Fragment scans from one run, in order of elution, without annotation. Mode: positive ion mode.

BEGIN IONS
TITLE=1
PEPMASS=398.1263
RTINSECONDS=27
155.046 8
164.052 10
191.040 6
219.018 4
227.068 100
236.074 14
279.042 8
309.087 13
END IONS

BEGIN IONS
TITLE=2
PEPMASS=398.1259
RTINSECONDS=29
145.054 4
155.047 14
158.994 6
164.052 14
170.036 7
177.007 5
191.038 8
227.067 100
236.070 12
237.027 10
275.992 6
279.039 9
280.040 4
309.084 8
END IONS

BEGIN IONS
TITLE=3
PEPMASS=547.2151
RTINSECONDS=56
146.057 5
188.070 100
189.077 14
205.097 28
END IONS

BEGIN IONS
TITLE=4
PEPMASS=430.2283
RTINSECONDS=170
85.029 34
97.029 10
127.039 37
145.049 57
163.062 13
170.033 63
191.038 15
200.044 16
219.015 11
226.079 86
235.083 100
237.030 11
279.038 57
307.107 24
END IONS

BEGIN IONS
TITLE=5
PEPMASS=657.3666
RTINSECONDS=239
85.029 4
317.067 3
347.077 70
348.082 16
349.078 4
657.368 100
END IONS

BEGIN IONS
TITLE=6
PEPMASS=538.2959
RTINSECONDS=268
203.052 11
355.185 7
373.195 5
535.253 100
536.256 60
538.298 24
END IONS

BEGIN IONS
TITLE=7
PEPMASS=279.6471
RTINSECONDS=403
86.097 16
104.107 18
125.000 64
131.002 12
136.930 11
154.941 16
172.952 15
180.957 16
181.026 19
184.073 100
190.962 11
198.968 22
216.978 20
240.100 26
END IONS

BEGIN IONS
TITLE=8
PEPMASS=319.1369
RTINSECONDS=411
109.028 12
121.099 6
136.930 57
154.941 63
172.952 100
190.963 89
192.962 6
210.967 17
228.978 48
237.027 8
246.985 16
280.973 11
298.987 10
316.995 44
END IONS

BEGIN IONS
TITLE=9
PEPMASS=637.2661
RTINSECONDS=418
378.095 12
387.096 7
457.202 33
457.705 13
458.207 7
459.119 4
475.214 100
476.214 22
493.222 11
547.232 7
547.740 4
637.268 50
END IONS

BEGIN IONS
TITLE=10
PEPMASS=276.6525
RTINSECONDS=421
104.107 32
131.001 28
136.929 16
139.032 21
149.010 15
154.944 25
172.951 26
180.956 17
184.075 100
190.965 20
198.969 21
210.968 19
216.977 31
228.976 20
END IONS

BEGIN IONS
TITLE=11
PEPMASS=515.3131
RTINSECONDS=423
86.097 4
104.106 25
146.981 22
184.073 13
313.273 22
339.289 5
459.248 100
460.251 12
475.212 5
END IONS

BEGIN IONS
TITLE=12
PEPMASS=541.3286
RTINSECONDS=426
86.097 9
104.107 16
146.982 93
164.991 7
212.052 7
240.100 22
339.290 100
340.293 18
372.189 11
475.213 7
485.264 63
486.268 12
504.276 6
541.329 16
END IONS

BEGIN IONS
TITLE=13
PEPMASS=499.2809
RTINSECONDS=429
104.107 11
184.073 56
195.003 7
228.976 8
308.946 12
339.289 45
441.239 12
457.206 12
459.247 87
460.252 13
475.214 100
476.217 27
493.223 14
496.339 10
END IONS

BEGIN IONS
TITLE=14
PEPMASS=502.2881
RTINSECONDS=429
195.004 9
228.978 7
308.945 10
313.272 6
339.223 7
339.290 40
340.292 10
441.237 13
459.248 100
460.252 31
475.213 68
476.219 15
493.225 8
502.291 11
END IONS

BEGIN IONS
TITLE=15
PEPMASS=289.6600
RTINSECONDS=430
104.108 27
112.988 13
125.001 21
131.000 24
149.012 20
154.940 16
184.072 100
188.924 14
198.969 18
214.939 35
216.978 16
228.978 24
256.005 46
274.017 25
END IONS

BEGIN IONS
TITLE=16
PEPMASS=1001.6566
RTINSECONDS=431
104.107 5
184.073 11
522.355 100
523.358 28
524.362 5
END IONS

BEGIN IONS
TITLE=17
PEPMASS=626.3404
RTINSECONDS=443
127.039 10
203.053 8
242.135 6
427.306 9
449.288 45
450.292 10
455.286 9
464.290 7
467.298 57
468.301 8
541.008 9
622.024 6
623.031 100
624.034 28
END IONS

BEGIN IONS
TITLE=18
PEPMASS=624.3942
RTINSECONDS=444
477.991 4
540.005 10
622.029 100
END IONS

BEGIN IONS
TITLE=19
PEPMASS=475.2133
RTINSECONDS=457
136.933 7
154.943 20
172.951 19
190.964 21
210.968 17
228.977 26
246.990 10
339.218 11
343.094 8
357.233 6
419.184 9
457.199 15
457.711 8
475.212 100
END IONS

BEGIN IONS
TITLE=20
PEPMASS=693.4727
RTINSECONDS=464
184.073 17
549.421 4
693.476 100
END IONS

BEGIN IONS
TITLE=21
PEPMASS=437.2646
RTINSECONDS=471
95.088 8
98.985 30
127.017 25
135.116 5
155.010 68
173.020 10
183.043 50
184.046 4
201.050 8
265.252 12
313.274 100
314.276 18
339.291 43
340.291 17
END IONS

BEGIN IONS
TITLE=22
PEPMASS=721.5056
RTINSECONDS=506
184.072 7
535.392 7
551.503 5
552.509 5
578.519 10
721.507 100
END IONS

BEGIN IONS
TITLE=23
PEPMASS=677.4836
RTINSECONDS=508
180.139 4
184.072 13
231.142 9
278.119 5
339.287 3
350.259 37
350.761 13
352.152 7
353.265 7
359.266 4
576.503 3
577.511 5
616.392 12
677.481 100
END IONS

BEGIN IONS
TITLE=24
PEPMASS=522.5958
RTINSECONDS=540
184.074 40
185.076 7
244.152 3
337.276 4
522.597 100
END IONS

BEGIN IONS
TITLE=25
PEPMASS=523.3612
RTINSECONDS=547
104.107 14
184.074 100
521.341 17
523.359 64
END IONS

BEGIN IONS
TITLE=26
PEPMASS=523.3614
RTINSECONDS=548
104.109 17
184.072 99
339.291 14
381.334 11
523.364 100
END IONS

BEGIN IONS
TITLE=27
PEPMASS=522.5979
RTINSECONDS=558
184.073 27
381.324 2
522.598 100
END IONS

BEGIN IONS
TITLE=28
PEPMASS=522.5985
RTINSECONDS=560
104.109 3
184.074 19
244.154 5
270.315 3
339.292 4
381.323 2
479.267 7
480.265 2
522.598 100
END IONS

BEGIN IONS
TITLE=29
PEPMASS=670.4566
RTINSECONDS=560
482.385 5
575.499 14
576.507 6
667.407 7
670.454 100
END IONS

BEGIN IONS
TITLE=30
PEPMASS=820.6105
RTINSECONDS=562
184.074 100
185.075 6
820.609 17
END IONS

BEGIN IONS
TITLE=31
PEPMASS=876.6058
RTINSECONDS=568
184.073 47
262.252 100
263.257 15
272.259 10
280.264 13
328.118 17
516.478 62
517.483 25
518.486 11
534.488 51
535.492 23
696.538 19
697.551 10
858.594 17
END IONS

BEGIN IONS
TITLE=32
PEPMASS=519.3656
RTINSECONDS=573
184.073 44
339.289 10
381.334 8
519.366 100
END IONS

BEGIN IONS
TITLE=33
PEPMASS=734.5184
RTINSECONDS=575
184.074 5
277.215 1
304.260 1
480.292 1
573.484 2
590.484 1
599.501 1
734.517 100
END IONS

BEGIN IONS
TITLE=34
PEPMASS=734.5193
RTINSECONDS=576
184.074 8
185.078 1
262.254 1
280.263 3
534.489 2
552.498 6
553.500 2
570.503 4
571.512 2
573.489 2
574.487 1
575.503 1
590.489 1
734.518 100
END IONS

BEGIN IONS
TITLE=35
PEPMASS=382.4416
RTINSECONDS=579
382.442 100
END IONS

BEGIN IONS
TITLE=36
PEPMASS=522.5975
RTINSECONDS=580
85.101 2
86.097 2
184.073 36
185.074 2
381.338 2
522.599 100
END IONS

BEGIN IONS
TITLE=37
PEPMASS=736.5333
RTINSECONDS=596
108.085 1
184.070 1
262.253 1
575.500 1
736.533 100
END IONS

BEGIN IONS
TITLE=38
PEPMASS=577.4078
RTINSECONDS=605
109.102 7
165.091 6
239.126 17
241.138 3
265.252 5
295.152 8
297.169 8
339.294 6
439.418 7
493.386 6
494.404 3
574.495 8
575.499 5
577.407 100
END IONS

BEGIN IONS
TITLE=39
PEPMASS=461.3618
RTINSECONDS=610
107.085 9
133.101 26
135.115 9
161.095 31
179.107 100
180.109 12
END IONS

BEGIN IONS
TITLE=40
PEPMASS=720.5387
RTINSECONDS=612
184.074 2
282.278 2
283.285 1
339.291 1
381.260 4
382.262 1
437.285 2
536.510 2
537.506 6
538.521 1
554.509 1
555.517 1
718.814 1
720.539 100
END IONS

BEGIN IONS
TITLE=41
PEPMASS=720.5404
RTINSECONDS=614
184.073 8
282.278 2
339.290 3
381.262 12
382.276 2
437.287 8
438.287 3
537.508 5
576.507 2
577.489 1
577.517 2
717.530 2
718.816 3
720.544 100
END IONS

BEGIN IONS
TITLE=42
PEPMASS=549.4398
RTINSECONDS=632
160.076 10
494.009 3
546.491 3
547.493 4
549.439 100
END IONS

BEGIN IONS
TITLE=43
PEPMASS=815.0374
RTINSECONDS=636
184.051 2
184.075 12
185.079 2
200.122 2
457.278 2
475.282 2
533.323 3
591.367 2
671.598 10
672.601 5
765.501 2
791.539 3
792.032 2
815.036 100
END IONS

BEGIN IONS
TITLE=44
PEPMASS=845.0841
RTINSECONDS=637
101.068 3
184.074 30
389.246 3
447.294 3
842.687 3
843.515 12
843.567 16
845.082 100
END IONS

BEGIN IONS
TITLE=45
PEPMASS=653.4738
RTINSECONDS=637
317.211 29
318.213 5
337.279 4
339.286 5
340.291 4
373.237 7
411.364 6
651.516 8
653.474 100
END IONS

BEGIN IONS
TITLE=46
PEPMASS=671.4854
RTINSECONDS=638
333.204 23
334.208 3
389.229 9
390.232 2
533.385 2
573.500 2
575.506 2
668.400 4
669.336 2
669.429 6
669.465 5
669.929 4
669.972 3
671.485 100
END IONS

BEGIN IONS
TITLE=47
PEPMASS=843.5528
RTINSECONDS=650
184.074 11
337.277 6
591.371 2
599.508 15
600.508 5
649.414 3
707.445 2
821.055 3
841.077 2
841.583 4
843.555 100
END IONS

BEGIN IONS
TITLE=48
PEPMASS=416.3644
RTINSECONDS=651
122.072 7
150.068 47
151.075 100
152.080 14
163.076 4
177.092 5
191.107 27
416.364 46
END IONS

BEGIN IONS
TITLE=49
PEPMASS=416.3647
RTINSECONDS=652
122.073 4
150.068 35
151.075 100
152.080 15
177.090 5
191.107 23
416.365 32
END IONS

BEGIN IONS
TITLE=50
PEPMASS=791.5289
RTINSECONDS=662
184.075 57
185.078 6
263.233 4
337.274 5
339.293 8
511.296 7
535.297 7
536.293 4
601.519 6
788.619 10
789.604 7
791.529 100
END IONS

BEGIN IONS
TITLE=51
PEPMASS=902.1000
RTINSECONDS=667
87.044 1
475.285 2
533.338 4
591.367 2
649.412 2
650.413 2
707.453 3
765.493 2
766.495 2
823.540 1
879.097 1
899.604 2
900.127 2
902.097 100
END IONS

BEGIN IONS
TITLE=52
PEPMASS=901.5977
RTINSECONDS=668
197.117 3
475.279 3
533.332 4
591.370 3
649.419 3
650.418 3
707.448 3
765.492 3
899.141 3
899.623 2
901.597 100
END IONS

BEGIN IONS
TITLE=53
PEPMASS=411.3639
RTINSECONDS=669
97.065 65
109.063 55
109.104 36
121.100 35
149.099 62
158.155 36
189.129 39
201.131 46
408.423 35
411.360 100
END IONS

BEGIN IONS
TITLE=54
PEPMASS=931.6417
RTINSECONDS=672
117.093 2
164.009 3
175.133 2
186.125 2
233.177 2
447.305 2
621.493 2
719.463 2
737.498 3
762.504 8
765.500 2
795.538 2
853.589 2
931.640 100
END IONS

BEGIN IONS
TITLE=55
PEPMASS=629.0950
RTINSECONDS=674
467.306 4
496.324 2
505.344 2
530.383 2
629.091 100
END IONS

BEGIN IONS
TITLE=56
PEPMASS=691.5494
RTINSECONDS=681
353.267 20
354.268 5
409.291 11
547.477 6
688.585 5
688.646 12
689.433 6
691.546 100
END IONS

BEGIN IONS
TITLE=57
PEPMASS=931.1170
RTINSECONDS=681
164.009 3
175.133 3
475.285 2
591.375 3
707.455 4
708.440 2
719.458 2
762.507 8
763.511 4
823.541 2
928.649 2
931.118 100
END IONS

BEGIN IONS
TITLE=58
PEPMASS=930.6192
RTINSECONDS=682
164.005 3
258.164 4
649.421 3
707.445 3
762.503 9
763.506 4
881.596 3
928.152 3
928.660 3
930.614 100
END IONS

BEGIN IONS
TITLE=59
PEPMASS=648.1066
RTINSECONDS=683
645.504 5
648.105 100
END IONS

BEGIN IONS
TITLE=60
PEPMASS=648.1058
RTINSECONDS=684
647.429 11
647.524 11
647.754 5
648.105 92
648.440 100
648.529 4
END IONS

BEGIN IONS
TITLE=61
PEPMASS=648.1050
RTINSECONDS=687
389.248 1
409.272 2
438.290 3
467.298 2
525.354 1
648.104 100
END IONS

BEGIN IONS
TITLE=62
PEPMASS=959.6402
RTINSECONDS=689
203.127 2
475.284 2
505.335 2
533.334 2
649.404 2
707.443 2
737.496 2
765.501 3
795.539 2
823.544 2
937.145 2
957.171 2
957.653 2
959.638 100
END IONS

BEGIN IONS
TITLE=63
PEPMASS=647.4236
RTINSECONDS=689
380.245 7
409.272 6
417.251 6
438.293 8
447.295 7
505.329 8
632.077 9
645.494 5
647.424 100
END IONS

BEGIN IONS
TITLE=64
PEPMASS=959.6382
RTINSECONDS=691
175.135 2
200.123 2
206.138 2
417.248 2
591.376 2
649.422 3
679.458 2
707.450 3
765.502 2
881.590 2
957.156 2
957.654 2
959.639 100
END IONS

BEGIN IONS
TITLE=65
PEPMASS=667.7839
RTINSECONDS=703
311.299 2
394.246 2
447.297 1
452.289 2
467.301 2
510.557 3
621.424 2
651.419 2
651.753 2
665.536 2
667.787 100
END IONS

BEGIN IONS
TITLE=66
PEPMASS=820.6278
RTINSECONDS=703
816.579 2
820.628 100
END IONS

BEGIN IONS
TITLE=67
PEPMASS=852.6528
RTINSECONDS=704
851.542 3
852.654 100
END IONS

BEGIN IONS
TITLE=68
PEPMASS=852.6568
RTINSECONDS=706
851.435 1
851.539 3
852.453 1
852.652 100
END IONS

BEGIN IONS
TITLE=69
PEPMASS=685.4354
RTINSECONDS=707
685.285 1
685.435 100
END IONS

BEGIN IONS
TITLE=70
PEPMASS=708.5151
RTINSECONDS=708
439.205 9
495.266 62
496.269 20
551.328 100
552.331 36
553.344 6
607.392 95
608.393 43
609.398 9
663.454 85
664.458 45
665.464 11
END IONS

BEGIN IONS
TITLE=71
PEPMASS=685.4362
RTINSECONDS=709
685.436 100
END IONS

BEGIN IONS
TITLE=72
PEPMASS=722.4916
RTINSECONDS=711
495.265 9
551.327 11
552.331 4
607.390 11
608.395 5
663.455 9
685.436 100
686.439 26
END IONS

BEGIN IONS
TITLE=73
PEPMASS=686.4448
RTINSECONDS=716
533.326 2
670.779 3
671.118 4
683.439 3
686.448 100
END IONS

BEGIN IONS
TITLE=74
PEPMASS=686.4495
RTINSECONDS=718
496.326 2
615.496 18
616.500 9
617.492 4
619.523 5
620.521 3
670.789 3
671.118 6
671.800 2
686.450 100
END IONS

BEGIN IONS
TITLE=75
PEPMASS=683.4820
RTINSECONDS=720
90.978 4
409.263 4
615.495 100
616.497 49
617.502 12
END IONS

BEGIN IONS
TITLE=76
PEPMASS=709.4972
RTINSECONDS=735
607.386 5
641.511 86
642.510 38
643.513 10
690.464 4
705.463 4
705.794 28
706.075 4
706.140 75
706.481 100
706.815 60
707.137 14
707.485 9
END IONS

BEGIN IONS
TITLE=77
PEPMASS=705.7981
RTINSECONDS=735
510.325 6
641.515 37
642.521 8
690.118 6
690.465 9
690.780 5
705.802 100
END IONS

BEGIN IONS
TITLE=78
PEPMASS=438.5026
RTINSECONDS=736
214.255 3
438.503 100
END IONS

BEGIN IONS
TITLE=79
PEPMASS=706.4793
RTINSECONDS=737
551.322 6
641.515 39
642.515 14
690.800 7
706.482 100
END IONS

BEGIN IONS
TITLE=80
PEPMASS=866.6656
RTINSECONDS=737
866.669 100
END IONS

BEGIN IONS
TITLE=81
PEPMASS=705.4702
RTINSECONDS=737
641.515 49
642.515 14
705.465 100
END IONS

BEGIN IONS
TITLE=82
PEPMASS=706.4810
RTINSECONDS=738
641.517 9
642.503 3
690.471 3
692.133 4
704.471 3
706.481 100
END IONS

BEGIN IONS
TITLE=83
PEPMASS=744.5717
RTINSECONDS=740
600.502 8
676.586 100
677.588 52
678.597 8
699.573 4
742.428 5
END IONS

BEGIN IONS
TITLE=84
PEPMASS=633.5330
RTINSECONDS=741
630.482 3
631.458 5
631.507 5
633.531 100
END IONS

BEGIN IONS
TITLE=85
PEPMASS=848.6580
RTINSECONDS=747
845.071 2
848.660 100
END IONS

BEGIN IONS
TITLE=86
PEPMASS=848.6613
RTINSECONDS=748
844.559 2
845.061 2
848.660 100
END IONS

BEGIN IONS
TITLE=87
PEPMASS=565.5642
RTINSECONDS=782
281.296 15
282.280 99
283.283 17
299.305 29
300.311 5
309.330 16
310.311 100
311.315 22
327.337 26
328.347 5
565.560 13
END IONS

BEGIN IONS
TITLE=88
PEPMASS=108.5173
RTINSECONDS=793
57.937 78
88.004 39
90.948 26
97.010 100
101.950 54
102.955 39
106.015 42
END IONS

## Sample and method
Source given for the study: food metagenome
Mass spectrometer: maXis
Preparation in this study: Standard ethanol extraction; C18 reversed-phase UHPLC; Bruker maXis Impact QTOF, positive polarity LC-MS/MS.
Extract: ethanol
Method: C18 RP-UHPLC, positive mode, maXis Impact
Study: GFOP - Food - Plate11 grain nut
Repository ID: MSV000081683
